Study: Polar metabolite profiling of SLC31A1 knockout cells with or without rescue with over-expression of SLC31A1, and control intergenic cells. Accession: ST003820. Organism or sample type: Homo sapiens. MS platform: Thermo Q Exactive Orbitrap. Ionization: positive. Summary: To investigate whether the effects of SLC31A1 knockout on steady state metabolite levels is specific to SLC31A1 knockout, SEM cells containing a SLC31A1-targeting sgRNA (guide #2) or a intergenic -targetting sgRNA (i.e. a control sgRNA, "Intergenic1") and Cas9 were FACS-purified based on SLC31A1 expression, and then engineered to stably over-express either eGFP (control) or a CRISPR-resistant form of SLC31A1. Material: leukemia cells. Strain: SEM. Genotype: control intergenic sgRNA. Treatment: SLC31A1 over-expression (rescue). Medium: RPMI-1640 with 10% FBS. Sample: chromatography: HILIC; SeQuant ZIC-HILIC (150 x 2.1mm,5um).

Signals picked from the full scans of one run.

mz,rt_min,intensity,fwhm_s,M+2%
212.104,7.83,8.6e6,18,-
83.060,7.83,8.5e6,10,-
630.050,7.83,7.9e6,6,-
151.098,7.83,7.6e6,6,-
154.098,7.83,6.9e6,6,-
250.051,7.83,6.8e6,40,10
137.082,7.83,6.7e6,6,-
110.071,7.83,6.5e6,6,-
113.071,7.83,5.1e6,6,-
170.092,7.83,5.1e6,6,-
136.087,7.83,5.0e6,6,-
74.096,7.83,4.9e6,11,-
126.066,7.83,4.9e6,6,-
155.093,7.83,4.9e6,6,-
163.098,7.83,4.6e6,6,-
127.087,7.83,4.6e6,6,-
194.085,7.83,4.4e6,6,-
168.113,7.83,4.1e6,6,-
145.097,7.83,3.9e6,8,-
122.084,7.83,3.9e6,6,-
179.093,7.83,3.9e6,6,-
167.093,7.83,3.8e6,5,-
146.118,7.86,3.1e7,16,-
270.148,7.86,1.9e7,18,5
212.085,7.86,1.2e7,29,-
213.094,7.86,7.5e6,29,-
128.118,7.86,5.7e6,10,-
131.162,7.86,5.0e6,92,-
130.123,7.86,4.3e6,13,-
212.109,7.86,3.9e6,30,-
212.095,7.88,1.6e9,30,5
423.183,7.88,6.9e7,22,7
315.159,7.88,2.2e7,29,-
445.165,7.88,1.3e7,21,6
85.076,7.88,1.1e7,8,-
656.254,7.88,6.9e6,18,16
495.158,7.88,4.0e6,22,-
74.096,7.94,6.2e6,6,-
104.071,8.02,9.5e7,19,-
124.087,8.10,1.1e7,6,-
